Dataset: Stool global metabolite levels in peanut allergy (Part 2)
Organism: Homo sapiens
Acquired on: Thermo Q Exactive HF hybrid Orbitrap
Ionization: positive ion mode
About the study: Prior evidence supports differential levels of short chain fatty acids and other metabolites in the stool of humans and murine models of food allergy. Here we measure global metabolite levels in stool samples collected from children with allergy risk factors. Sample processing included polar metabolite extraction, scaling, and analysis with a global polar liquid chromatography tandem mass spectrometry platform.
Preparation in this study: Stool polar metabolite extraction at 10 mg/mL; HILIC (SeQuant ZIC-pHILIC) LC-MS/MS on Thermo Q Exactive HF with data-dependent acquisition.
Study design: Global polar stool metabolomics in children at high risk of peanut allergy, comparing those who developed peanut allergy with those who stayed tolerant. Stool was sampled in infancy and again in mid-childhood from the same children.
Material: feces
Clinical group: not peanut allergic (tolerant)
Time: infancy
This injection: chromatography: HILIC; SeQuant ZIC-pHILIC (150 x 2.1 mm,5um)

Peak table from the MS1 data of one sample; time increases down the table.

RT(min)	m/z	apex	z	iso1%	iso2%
12.69	135.0786	2.3e5	-	-	-
12.69	262.1409	2.2e5	1	24	-
12.69	345.1707	1.9e5	1	11	-
12.69	146.0816	1.8e5	-	-	-
12.69	231.0966	1.7e5	-	-	-
12.69	401.0585	1.6e5	-	-	-
12.69	214.0916	1.6e5	-	-	-
12.69	180.0448	1.4e5	-	-	-
12.69	128.0712	1.2e5	-	-	-
12.69	158.1544	1.2e5	-	-	-
12.69	130.0868	1.2e5	-	-	-
12.69	207.1501	1.1e5	-	-	-
12.69	338.3398	1.1e5	-	-	-
12.69	301.1041	1.0e5	-	-	-
12.71	156.0635	2.7e5	-	-	-
12.71	187.0719	1.6e5	-	-	-
12.71	206.1384	1.4e5	-	-	-
12.71	354.2868	1.1e5	-	-	-
12.73	182.0663	1.0e5	-	-	-
12.75	303.1787	3.5e5	-	-	-
12.75	171.1495	2.8e5	-	-	-
12.75	303.1761	2.8e5	-	-	-
12.75	206.1396	1.7e5	-	-	-
12.75	164.0744	1.6e5	-	-	-
12.75	135.0788	1.6e5	-	-	-
12.75	144.0661	1.2e5	-	-	-
12.75	164.0922	1.1e5	-	-	-
12.79	235.0933	3.7e5	-	-	-
12.79	175.0830	3.1e5	-	-	-
12.79	205.0826	2.4e5	-	-	-
12.79	197.0973	1.3e5	2	29	-
12.79	169.0268	1.2e5	-	-	-
12.79	180.0449	1.2e5	-	-	-
12.79	320.1467	1.2e5	-	-	-
12.79	194.0841	9.7e4	-	-	-
12.81	175.0827	2.8e5	-	-	-
12.81	134.0537	2.1e5	-	-	-
12.81	365.1230	2.0e5	1	26	-
12.81	166.0869	1.4e5	-	-	-
12.81	191.1396	1.3e5	-	-	-
12.81	194.0854	1.2e5	-	-	-
12.81	347.1906	1.1e5	-	-	-
12.81	320.1436	1.1e5	-	-	-
12.81	532.1542	1.0e5	-	-	-
12.84	275.1702	5.0e5	1	9	-
12.84	235.0916	2.8e5	-	-	-
12.84	168.0696	2.5e5	-	-	-
12.84	148.0609	1.7e5	-	-	-
12.84	343.1629	9.7e4	-	-	-
12.86	408.1672	2.9e5	1	28	-
12.86	167.9908	2.1e5	-	-	-
12.90	275.1718	6.0e5	1	8	-
12.90	74.0608	2.6e5	-	-	-
12.90	197.0983	1.5e5	-	-	-
12.90	343.1595	1.3e5	1	12	-
12.90	408.2068	1.3e5	1	19	-
12.90	158.1545	1.2e5	-	-	-
12.90	165.0886	1.1e5	-	-	-
12.93	408.1636	3.5e5	1	21	-
12.93	214.0901	1.4e5	-	-	-
12.93	408.2111	1.1e5	1	23	-
12.95	257.1483	1.0e5	-	-	-
13.01	360.1511	4.4e5	-	-	-
13.01	234.0776	3.3e5	-	-	-
13.01	106.0869	1.8e5	-	-	-
13.01	263.1534	1.1e5	-	-	-
13.01	150.0767	1.0e5	-	-	-
13.03	351.1745	1.8e5	1	17	-
13.03	86.0971	1.4e5	-	-	-
13.03	257.1508	1.3e5	1	18	-
13.05	289.1620	5.1e5	1	7	8
13.05	72.0816	3.7e5	-	-	-
13.05	351.1779	1.9e5	1	17	-
13.07	101.0603	6.5e5	-	-	-
13.07	148.0609	3.4e5	-	-	-
13.07	119.0900	3.1e5	-	-	-
13.07	105.0745	1.8e5	-	-	-
13.07	146.1180	1.4e5	-	-	-
13.07	132.0661	1.3e5	-	-	-
13.14	261.1566	3.2e5	-	-	-
13.16	261.1549	3.0e5	-	-	-
13.16	233.1429	1.1e5	-	-	-
13.20	180.0448	1.4e5	-	-	-
13.23	146.0816	2.2e5	-	-	-
13.29	122.0971	1.5e5	-	-	-
13.33	279.1537	1.8e5	-	-	-
13.33	136.0762	1.2e5	-	-	-
13.33	468.1699	1.1e5	1	23	-
13.38	144.1337	9.9e4	-	-	-
13.40	128.9540	2.0e5	-	-	-
13.40	468.1735	9.7e4	-	-	-
13.42	522.2054	2.1e5	1	22	-
13.42	234.1452	1.0e5	-	-	-
13.44	527.1606	1.9e5	1	23	-
13.44	160.0973	1.3e5	-	-	-
13.46	337.1702	2.4e5	1	9	-
13.46	527.1565	1.8e5	1	24	-
13.48	233.1502	2.5e5	1	7	-
13.48	147.1131	2.2e5	-	-	-
13.48	337.1729	2.2e5	1	9	-
